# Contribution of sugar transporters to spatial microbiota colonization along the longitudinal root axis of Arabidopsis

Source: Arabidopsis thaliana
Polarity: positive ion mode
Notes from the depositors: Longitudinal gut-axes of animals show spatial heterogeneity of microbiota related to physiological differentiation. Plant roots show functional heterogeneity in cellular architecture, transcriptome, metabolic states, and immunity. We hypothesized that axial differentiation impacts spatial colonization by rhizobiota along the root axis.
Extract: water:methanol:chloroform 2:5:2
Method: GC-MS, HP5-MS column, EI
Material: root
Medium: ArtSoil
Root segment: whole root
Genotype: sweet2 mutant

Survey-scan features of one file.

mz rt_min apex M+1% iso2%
211.0 8.50 3.0e3 20 -
186.0 8.52 2.6e3 - -
146.1 8.57 2.3e3 - -
172.1 8.57 4.3e3 - -
117.0 8.57 4.1e3 - -
114.0 8.57 4.1e3 - -
133.0 8.57 1.1e4 - -
262.2 8.57 9.3e3 28 15
188.1 8.57 2.7e3 - -
189.0 8.58 2.4e3 - -
259.1 8.58 4.5e3 28 -
128.1 8.58 2.5e3 - -
180.0 8.58 3.6e3 - -
201.1 8.61 2.6e3 - -
102.1 8.62 1.1e4 - -
100.0 8.62 6.9e3 - -
142.1 8.62 3.7e3 - -
233.1 8.62 3.4e3 - -
170.0 8.62 2.8e3 - -
86.0 8.62 2.6e3 - -
232.1 8.62 1.2e4 - -
260.1 8.62 5.6e3 26 -
173.1 8.64 6.4e3 - -
156.1 8.64 5.5e3 - -
128.1 8.64 4.0e3 - -
129.0 8.65 1.5e4 - -
220.1 8.65 5.0e3 - -
204.1 8.65 1.9e4 - -
203.0 8.65 1.4e4 - -
219.1 8.65 1.2e4 - -
101.0 8.65 9.2e3 - -
373.1 8.65 8.8e3 36 28
217.1 8.65 7.3e3 - -
293.1 8.65 5.2e3 - -
99.0 8.65 2.9e3 - -
87.0 8.66 1.9e4 - -
104.0 8.66 1.4e4 - -
126.0 8.66 7.7e3 - -
84.1 8.66 4.5e3 - -
97.0 8.66 2.6e3 - -
162.0 8.66 2.4e3 - -
61.0 8.66 1.9e4 7 13
107.0 8.66 1.6e4 13 23
116.0 8.66 1.6e4 - -
89.0 8.66 1.4e4 - -
71.1 8.66 1.4e4 - -
85.0 8.66 1.4e4 - -
180.0 8.66 1.3e4 - -
120.0 8.66 1.3e4 - -
175.0 8.66 1.1e4 - -
70.0 8.66 9.3e3 - -
113.0 8.66 9.2e3 - -
161.0 8.66 8.7e3 - -
89.8 8.66 5.5e3 - -
143.0 8.66 4.0e3 - -
88.0 8.66 3.7e3 - -
98.0 8.66 2.4e3 - -
197.0 8.66 2.0e4 15 -
178.0 8.66 1.8e4 - -
239.0 8.66 1.5e4 25 29
145.0 8.66 1.5e4 - -
297.2 8.66 1.2e4 - -
176.0 8.66 9.8e3 - -
287.0 8.66 8.2e3 16 5
387.2 8.66 7.7e3 39 25
91.0 8.66 7.2e3 - -
252.0 8.66 3.8e3 - -
93.0 8.66 3.0e3 - -
96.0 8.66 3.0e3 - -
83.0 8.66 2.8e3 - -
311.1 8.66 2.6e3 - -
295.1 8.66 2.6e3 - -
237.0 8.67 5.3e3 28 -
175.0 8.70 3.5e3 - -
224.1 8.71 3.2e3 - -
254.1 8.71 2.5e3 - -
238.0 8.71 2.4e3 - -
217.0 8.71 2.7e3 - -
130.1 8.72 1.7e4 - -
146.1 8.72 1.5e4 - -
144.0 8.72 4.6e3 - -
129.0 8.73 6.6e3 - -
101.1 8.73 5.2e3 - -
173.0 8.74 1.3e4 16 -
116.0 8.74 4.0e3 - -
171.0 8.76 1.0e4 - -
155.0 8.76 6.5e3 - -
136.9 8.76 3.0e3 17 25
162.9 8.76 2.9e3 17 -
181.0 8.76 9.2e3 14 -
211.1 8.78 5.3e3 21 -
68.0 8.78 2.3e3 - -
183.0 8.80 1.6e4 - -
341.0 8.80 4.8e3 35 28
429.1 8.80 2.7e3 40 -
231.1 8.82 5.9e3 22 13
136.0 8.83 1.3e4 18 5
106.0 8.83 7.9e3 - -
129.0 8.86 3.1e3 - -
117.0 8.87 2.1e4 16 9
